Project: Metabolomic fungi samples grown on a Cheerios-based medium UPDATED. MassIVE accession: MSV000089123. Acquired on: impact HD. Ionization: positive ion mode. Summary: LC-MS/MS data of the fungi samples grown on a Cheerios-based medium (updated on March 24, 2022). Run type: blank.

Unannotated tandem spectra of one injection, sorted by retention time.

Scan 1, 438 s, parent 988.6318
mz <- c(932.5706, 986.6178, 988.6315)
intensity <- c(1, 40, 100)

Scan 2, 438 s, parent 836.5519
mz <- c(123.0417, 137.0571, 195.0994, 197.0791, 237.1100, 255.1225, 329.1650, 394.1986, 438.1920, 456.2751, 468.2796, 484.2722, 486.2834, 490.3172, 512.2629, 513.2679, 558.3406, 586.3351, 587.3387, 632.4156, 660.4137, 688.4061, 689.4080, 734.4813, 735.4886, 762.4802, 834.5383, 836.5523)
intensity <- c(6, 4, 5, 3, 6, 5, 3, 6, 4, 3, 3, 9, 6, 3, 8, 4, 5, 8, 5, 3, 5, 17, 12, 8, 4, 4, 3, 100)

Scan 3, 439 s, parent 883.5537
mz <- c(123.0399, 137.0576, 181.0867, 197.0807, 209.0784, 221.1186, 235.1314, 237.1106, 251.1268, 255.1223, 351.1809, 385.1762, 403.1925, 411.2008, 425.2171, 439.2283, 453.2039, 459.2204, 485.2209, 487.2290, 539.2903, 633.3664, 827.4941, 828.4996, 881.4449, 881.5369, 881.6332, 883.5538)
intensity <- c(2, 2, 1, 1, 1, 1, 1, 2, 1, 1, 1, 1, 1, 1, 1, 1, 1, 1, 1, 1, 1, 1, 3, 1, 1, 6, 9, 100)

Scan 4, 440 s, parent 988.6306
mz <- c(123.0431, 137.0568, 181.0823, 197.0795, 237.1099, 295.1526, 932.5767, 933.5755, 986.6149, 988.6322)
intensity <- c(1, 1, 1, 1, 1, 1, 2, 1, 12, 100)

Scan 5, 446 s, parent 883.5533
mz <- c(123.0429, 137.0589, 209.0780, 255.1193, 295.1517, 385.1680, 431.1724, 459.2373, 487.2339, 533.3136, 561.3060, 827.4902, 828.4941, 829.4969, 881.5364, 883.5536)
intensity <- c(1, 1, 1, 1, 1, 1, 1, 1, 1, 1, 1, 3, 1, 1, 2, 100)

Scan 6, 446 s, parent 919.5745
mz <- c(863.5120, 864.5109, 919.5743)
intensity <- c(2, 1, 100)

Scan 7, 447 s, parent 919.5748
mz <- c(863.5114, 864.5175, 919.5750)
intensity <- c(2, 1, 100)

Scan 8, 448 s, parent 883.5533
mz <- c(123.0410, 137.0612, 181.0843, 193.0852, 197.0798, 221.1117, 251.0921, 251.1255, 255.1216, 283.1148, 295.1542, 313.1696, 397.1787, 439.1926, 441.2068, 444.2343, 453.2041, 827.4888, 828.4897, 881.5380, 881.6156, 883.5536)
intensity <- c(1, 1, 1, 1, 1, 1, 1, 1, 1, 1, 1, 1, 1, 1, 1, 1, 1, 3, 1, 2, 1, 100)

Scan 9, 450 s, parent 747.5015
mz <- c(123.0420, 137.0582, 163.0747, 181.0850, 195.0991, 197.0791, 209.0789, 211.0977, 221.1143, 223.0929, 237.1087, 253.1087, 255.1215, 311.1523, 313.1614, 325.1607, 329.1561, 385.1875, 387.1937, 401.1739, 403.1920, 459.2258, 617.3614, 691.4398, 692.4427, 745.4861, 745.5914, 747.5005)
intensity <- c(2, 1, 1, 1, 1, 2, 1, 1, 1, 1, 1, 1, 1, 1, 1, 1, 1, 2, 1, 1, 1, 1, 1, 3, 1, 12, 1, 100)

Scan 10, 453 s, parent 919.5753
mz <- c(123.0423, 137.0582, 181.0861, 183.0600, 193.0825, 195.0974, 197.0811, 209.0775, 211.0962, 223.0941, 237.1106, 253.1050, 266.1482, 269.1393, 309.1340, 311.1470, 327.1750, 341.1581, 367.1715, 427.2312, 439.2354, 485.2366, 863.5161, 864.5153, 865.5195, 916.6158, 917.6201, 919.5747)
intensity <- c(2, 2, 2, 1, 1, 1, 2, 1, 1, 1, 2, 1, 1, 1, 1, 1, 1, 1, 1, 1, 1, 1, 2, 1, 1, 2, 2, 100)

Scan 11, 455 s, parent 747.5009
mz <- c(123.0426, 137.0580, 181.0844, 193.0853, 195.0991, 197.0800, 209.0798, 211.0949, 223.0978, 237.1108, 255.1199, 269.1391, 283.1146, 327.1426, 329.1566, 367.1742, 369.1903, 385.1841, 387.1990, 399.1997, 403.1955, 443.2226, 691.4411, 692.4492, 693.4553, 745.3521, 745.4843, 747.5010)
intensity <- c(4, 2, 2, 1, 2, 2, 1, 1, 2, 1, 2, 1, 1, 1, 1, 1, 1, 2, 2, 1, 1, 1, 3, 1, 3, 1, 12, 100)

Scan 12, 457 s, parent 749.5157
mz <- c(123.0422, 137.0575, 181.0827, 195.0968, 209.0778, 223.0957, 237.1089, 251.0922, 255.1206, 283.1169, 329.1567, 387.2034, 403.1918, 691.4454, 693.4536, 694.4572, 747.3885, 747.5010, 749.5161)
intensity <- c(1, 1, 1, 1, 1, 1, 1, 1, 1, 1, 1, 1, 1, 1, 3, 1, 1, 21, 100)

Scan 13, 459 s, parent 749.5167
mz <- c(123.0424, 177.0885, 195.1001, 197.0768, 205.0865, 209.0765, 211.0943, 221.1158, 223.0952, 251.0911, 251.1231, 252.0964, 255.1213, 329.1559, 369.1945, 387.2000, 443.2267, 619.3810, 635.3771, 687.4888, 691.4418, 693.4536, 694.4575, 747.4186, 747.5004, 749.5169)
intensity <- c(2, 1, 1, 1, 1, 1, 1, 1, 1, 3, 1, 1, 1, 1, 1, 1, 1, 1, 1, 1, 1, 4, 2, 1, 21, 100)

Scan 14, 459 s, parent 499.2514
mz <- c(122.0959, 123.0415, 124.0498, 137.0583, 165.0546, 177.0897, 179.0707, 179.1070, 181.0846, 183.0620, 195.0985, 197.0817, 209.0802, 223.0956, 235.1277, 237.1126, 239.1254, 251.1265, 253.1047, 253.1434, 255.1200, 267.1246, 293.1734, 295.1508, 309.1682, 311.1445, 425.2160, 499.2510)
intensity <- c(13, 100, 14, 36, 14, 17, 18, 17, 73, 19, 27, 18, 15, 23, 14, 27, 17, 26, 14, 23, 35, 19, 13, 22, 16, 15, 14, 18)

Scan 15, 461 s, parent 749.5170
mz <- c(123.0395, 137.0563, 177.0892, 179.0686, 181.0843, 193.0857, 195.0997, 197.0802, 205.0839, 209.0802, 233.0831, 237.1100, 251.0914, 255.1209, 269.1019, 270.1072, 311.1510, 313.1602, 329.1538, 369.1884, 385.1844, 387.1976, 687.4792, 688.4894, 693.4551, 694.4624, 747.5005, 749.5161)
intensity <- c(2, 1, 1, 1, 1, 1, 2, 1, 1, 1, 1, 1, 4, 3, 6, 2, 1, 1, 2, 1, 2, 2, 2, 2, 3, 1, 32, 100)

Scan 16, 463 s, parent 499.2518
mz <- c(121.0628, 123.0422, 124.0461, 137.0558, 165.0512, 177.0894, 179.1024, 181.0832, 193.0827, 195.0988, 197.0795, 209.0784, 223.0962, 235.1307, 237.1104, 239.1226, 251.1284, 253.1085, 253.1400, 255.1207, 267.1198, 293.1375, 295.1508, 309.1702, 311.1508, 369.1884, 497.2629, 499.2575)
intensity <- c(25, 100, 23, 59, 22, 25, 24, 60, 46, 41, 35, 31, 40, 35, 67, 21, 26, 31, 24, 57, 28, 29, 36, 25, 21, 25, 24, 23)

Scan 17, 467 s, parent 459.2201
mz <- c(121.0626, 123.0408, 125.0960, 137.0574, 138.0631, 165.0529, 169.0859, 177.0879, 179.0658, 181.0816, 183.0603, 193.0817, 195.0983, 197.0751, 205.1214, 223.0950, 235.1297, 237.1108, 239.0911, 251.1258, 253.1093, 253.1365, 255.1185, 267.1201, 269.1341, 271.1200, 329.1609, 457.3506)
intensity <- c(6, 28, 7, 27, 11, 11, 15, 8, 6, 21, 14, 9, 11, 13, 7, 11, 9, 7, 6, 9, 6, 7, 34, 5, 17, 6, 20, 100)

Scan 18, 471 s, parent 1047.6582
mz <- c(121.0640, 139.0392, 189.0534, 197.0843, 309.1733, 323.1470, 327.1817, 403.2021, 425.2085, 435.1927, 439.1893, 501.2720, 505.2244, 541.2319, 567.2362, 991.6027, 992.5963, 1045.5460, 1047.6577)
intensity <- c(1, 1, 1, 1, 1, 1, 1, 1, 1, 1, 1, 1, 1, 1, 1, 2, 1, 1, 100)

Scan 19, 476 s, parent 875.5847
mz <- c(123.0414, 123.0801, 137.0581, 181.0840, 193.0856, 195.0988, 197.0782, 209.0782, 211.0939, 223.0982, 237.1114, 255.1198, 267.1227, 269.1353, 295.1520, 309.1673, 329.1580, 387.1959, 399.2006, 411.2089, 459.2183, 501.2698, 515.2408, 515.2841, 819.5128, 820.5241, 873.5681, 875.5855)
intensity <- c(3, 1, 3, 1, 1, 1, 2, 3, 2, 1, 2, 1, 2, 1, 2, 1, 2, 1, 1, 1, 1, 1, 1, 1, 2, 1, 12, 100)

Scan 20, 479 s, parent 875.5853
mz <- c(123.0426, 138.0651, 179.1033, 181.0835, 183.0595, 193.0848, 195.0998, 197.0790, 211.0982, 221.1165, 237.1124, 239.0919, 253.1440, 255.1216, 271.1137, 283.1091, 311.1513, 325.1667, 387.1997, 427.1982, 443.2312, 459.2249, 477.2307, 819.5248, 821.5289, 873.4421, 873.5684, 875.5854)
intensity <- c(4, 1, 1, 1, 1, 1, 2, 3, 1, 1, 1, 1, 1, 5, 1, 1, 2, 2, 2, 1, 1, 3, 2, 2, 1, 1, 8, 100)

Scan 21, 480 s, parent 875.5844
mz <- c(123.0414, 137.0579, 181.0837, 193.0850, 195.0974, 209.0792, 211.0969, 225.0750, 237.1080, 251.1297, 253.1072, 255.1249, 268.1266, 283.1192, 311.1518, 351.1772, 369.1944, 385.1881, 409.1771, 411.2048, 427.2328, 459.2214, 499.2522, 819.5228, 821.5406, 873.4847, 873.5743, 875.5865)
intensity <- c(4, 1, 4, 2, 2, 3, 2, 1, 2, 1, 3, 2, 2, 1, 1, 2, 1, 2, 1, 1, 1, 2, 1, 2, 2, 1, 7, 100)

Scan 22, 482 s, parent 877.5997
mz <- c(123.0413, 137.0556, 165.0551, 181.0820, 197.0803, 209.0765, 211.0956, 255.1196, 267.1221, 311.1469, 329.1586, 443.2222, 459.2169, 821.5352, 873.5740, 874.5731, 875.5836, 877.6005)
intensity <- c(2, 2, 2, 3, 2, 3, 2, 2, 2, 2, 3, 2, 2, 3, 2, 4, 49, 100)

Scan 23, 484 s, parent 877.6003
mz <- c(123.0425, 137.0578, 181.0830, 193.0854, 195.0998, 197.0791, 211.0967, 223.0919, 237.1119, 253.1403, 255.1176, 297.1313, 325.1577, 329.1552, 383.1664, 385.1878, 415.1950, 441.2008, 443.2222, 459.2258, 461.2417, 471.2245, 489.2269, 517.2573, 821.5343, 822.5417, 875.5823, 877.6000)
intensity <- c(2, 2, 2, 1, 2, 3, 1, 2, 2, 1, 2, 1, 1, 1, 1, 1, 1, 1, 1, 1, 1, 1, 1, 1, 2, 1, 19, 100)

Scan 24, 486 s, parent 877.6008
mz <- c(123.0413, 137.0571, 181.0843, 195.0978, 197.0781, 209.0812, 223.0980, 237.1111, 238.1144, 251.1281, 253.1033, 255.1191, 311.1498, 313.1640, 369.1901, 385.1806, 387.1985, 403.1943, 415.1910, 443.2267, 455.2207, 459.2275, 473.2394, 502.2652, 821.5448, 822.5485, 875.5844, 877.5983)
intensity <- c(3, 2, 2, 2, 3, 2, 1, 2, 1, 1, 1, 2, 1, 2, 2, 1, 2, 1, 2, 2, 1, 1, 2, 1, 2, 2, 21, 100)

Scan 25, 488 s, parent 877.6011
mz <- c(123.0421, 137.0596, 179.0694, 181.0845, 195.0996, 197.0780, 209.0757, 223.0977, 237.1138, 251.1220, 253.1406, 255.1222, 267.1192, 269.1395, 309.1730, 379.1789, 385.1845, 395.1668, 455.2292, 459.2256, 460.2266, 485.2285, 499.2505, 517.2684, 821.5353, 875.4084, 875.5859, 877.6013)
intensity <- c(5, 4, 2, 3, 7, 4, 2, 3, 2, 3, 2, 2, 2, 2, 3, 2, 2, 2, 2, 2, 2, 2, 2, 2, 2, 2, 27, 100)

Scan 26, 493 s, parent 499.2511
mz <- c(121.0619, 123.0419, 137.0566, 138.0632, 139.0743, 165.0548, 177.0872, 179.0686, 179.1030, 181.0840, 183.0602, 193.0825, 195.0978, 197.0790, 207.0994, 209.0801, 223.0945, 237.1096, 251.0905, 251.1221, 253.1035, 255.1206, 267.1217, 295.1544, 311.1480, 367.1725, 369.1904, 497.2733)
intensity <- c(38, 100, 34, 24, 23, 31, 29, 26, 29, 76, 37, 25, 51, 57, 22, 42, 27, 62, 25, 22, 24, 71, 22, 32, 36, 24, 30, 35)

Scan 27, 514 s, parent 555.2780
mz <- c(121.0630, 123.0422, 137.0589, 179.0686, 181.0842, 193.0843, 195.1014, 197.0763, 207.1001, 209.0797, 223.0917, 237.1126, 239.0915, 239.1247, 251.1264, 253.1061, 253.1437, 255.1206, 267.1208, 293.1710, 295.1493, 309.1325, 309.1665, 311.1461, 313.1626, 553.3027, 553.4664, 555.2817)
intensity <- c(18, 100, 38, 15, 55, 31, 28, 22, 14, 15, 18, 25, 18, 19, 15, 21, 15, 18, 18, 14, 27, 16, 21, 22, 34, 15, 15, 18)

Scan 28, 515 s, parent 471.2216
mz <- c(121.0627, 123.0429, 137.0574, 153.0531, 163.0745, 165.0515, 179.0671, 179.1060, 181.0849, 193.0825, 195.1020, 197.0797, 207.0991, 209.0800, 211.0935, 223.0954, 227.0940, 237.1128, 237.1469, 255.1208, 267.1227, 281.1372, 297.1409, 313.1586, 325.1649, 468.4630, 469.2461, 471.2213)
intensity <- c(18, 100, 61, 21, 23, 22, 20, 32, 77, 27, 42, 24, 20, 87, 22, 33, 16, 34, 30, 28, 59, 36, 22, 16, 26, 29, 33, 20)

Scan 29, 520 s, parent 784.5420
mz <- c(122.0965, 123.0418, 123.0981, 177.0896, 181.0854, 193.0849, 195.1000, 197.0788, 209.0788, 237.1091, 253.1423, 255.1214, 267.1251, 279.1206, 293.1355, 295.1173, 295.1541, 311.1525, 341.1534, 353.1685, 367.1783, 369.1889, 381.1913, 383.1763, 385.1840, 397.1837, 425.2216, 441.2086)
intensity <- c(100, 24, 9, 8, 20, 9, 20, 16, 10, 22, 8, 17, 11, 9, 11, 10, 8, 8, 8, 11, 9, 16, 15, 10, 15, 12, 13, 13)

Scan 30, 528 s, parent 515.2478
mz <- c(121.0622, 123.0426, 137.0590, 163.0735, 165.0539, 179.0680, 181.0849, 183.0645, 191.0694, 193.0836, 195.1004, 197.0786, 209.0795, 211.0912, 223.0955, 237.1107, 251.1289, 255.1219, 267.1235, 269.1356, 283.1165, 295.1584, 311.1469, 313.1625, 325.1287, 325.1611, 513.3515, 513.4286)
intensity <- c(32, 100, 67, 26, 23, 32, 91, 51, 21, 20, 51, 77, 56, 30, 23, 75, 22, 60, 45, 26, 21, 20, 21, 22, 23, 36, 20, 21)

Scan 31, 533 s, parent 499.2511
mz <- c(121.0608, 123.0411, 124.0496, 137.0582, 179.0688, 179.1044, 181.0836, 183.0619, 193.0838, 195.0966, 197.0817, 209.0802, 211.0942, 221.1181, 223.0941, 235.1332, 237.1115, 251.1243, 253.1045, 255.1207, 267.1183, 293.1746, 295.1518, 325.1671, 367.1806, 369.1888, 497.2429, 499.2528)
intensity <- c(25, 100, 19, 36, 29, 25, 76, 22, 35, 23, 19, 29, 18, 19, 32, 32, 55, 34, 30, 49, 20, 20, 34, 23, 20, 18, 19, 39)

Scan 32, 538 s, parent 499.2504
mz <- c(121.0609, 123.0417, 137.0572, 163.0720, 179.0677, 179.1031, 181.0832, 193.0836, 195.0985, 197.0766, 207.0998, 209.0777, 211.0963, 223.0936, 235.1320, 237.1100, 251.1252, 253.1070, 253.1398, 255.1214, 293.1375, 295.1529, 297.1285, 309.1672, 311.1511, 365.1928, 367.1695, 369.1899)
intensity <- c(36, 100, 64, 39, 36, 31, 79, 43, 43, 34, 22, 23, 21, 43, 27, 67, 45, 27, 21, 55, 23, 33, 21, 27, 27, 23, 26, 29)

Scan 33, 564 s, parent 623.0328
mz <- c(168.0058, 195.1011, 269.9405, 289.9470, 331.9565, 351.9589, 353.9544, 393.9720, 395.9731, 411.9906, 413.9796, 415.9739, 416.9578, 455.9879, 457.9848, 475.9965, 477.9899, 478.9875, 540.0059, 541.0089, 558.0164, 623.0330)
intensity <- c(3, 3, 4, 5, 9, 7, 4, 17, 3, 3, 9, 11, 3, 17, 3, 17, 29, 5, 67, 8, 26, 100)

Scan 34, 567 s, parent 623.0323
mz <- c(269.9374, 311.9452, 331.9535, 351.9563, 393.9723, 413.9770, 415.9756, 455.9874, 475.9947, 477.9890, 478.9930, 540.0051, 541.0101, 558.0177, 623.0326)
intensity <- c(4, 4, 8, 7, 15, 11, 11, 14, 12, 26, 4, 92, 9, 25, 100)

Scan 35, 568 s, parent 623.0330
mz <- c(274.9352, 289.9452, 331.9540, 351.9586, 353.9519, 393.9685, 413.9772, 415.9729, 455.9854, 457.9836, 475.9944, 477.9890, 478.9944, 540.0064, 541.0104, 558.0152, 623.0325)
intensity <- c(5, 8, 6, 6, 4, 10, 12, 8, 15, 5, 15, 30, 5, 90, 11, 30, 100)

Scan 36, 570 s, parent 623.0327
mz <- c(289.9423, 331.9518, 351.9632, 393.9725, 395.9652, 413.9767, 415.9781, 455.9878, 457.9821, 475.9927, 477.9909, 478.9939, 540.0065, 541.0070, 558.0164, 623.0331)
intensity <- c(4, 5, 9, 17, 5, 8, 9, 16, 6, 17, 32, 5, 83, 14, 26, 100)

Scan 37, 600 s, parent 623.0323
mz <- c(269.9362, 289.9407, 290.9259, 331.9530, 333.9504, 351.9608, 353.9581, 393.9723, 413.9773, 415.9731, 455.9879, 457.9828, 475.9921, 477.9892, 478.9866, 540.0072, 541.0073, 558.0154, 623.0323)
intensity <- c(4, 5, 4, 7, 4, 7, 6, 16, 13, 13, 14, 4, 15, 31, 4, 92, 11, 33, 100)

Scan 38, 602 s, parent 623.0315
mz <- c(289.9441, 331.9537, 351.9610, 353.9563, 393.9734, 395.9657, 413.9745, 415.9736, 455.9874, 457.9857, 475.9938, 477.9898, 478.9877, 540.0076, 541.0089, 558.0171, 623.0328)
intensity <- c(5, 7, 6, 5, 17, 4, 11, 7, 15, 4, 17, 28, 5, 80, 8, 26, 100)
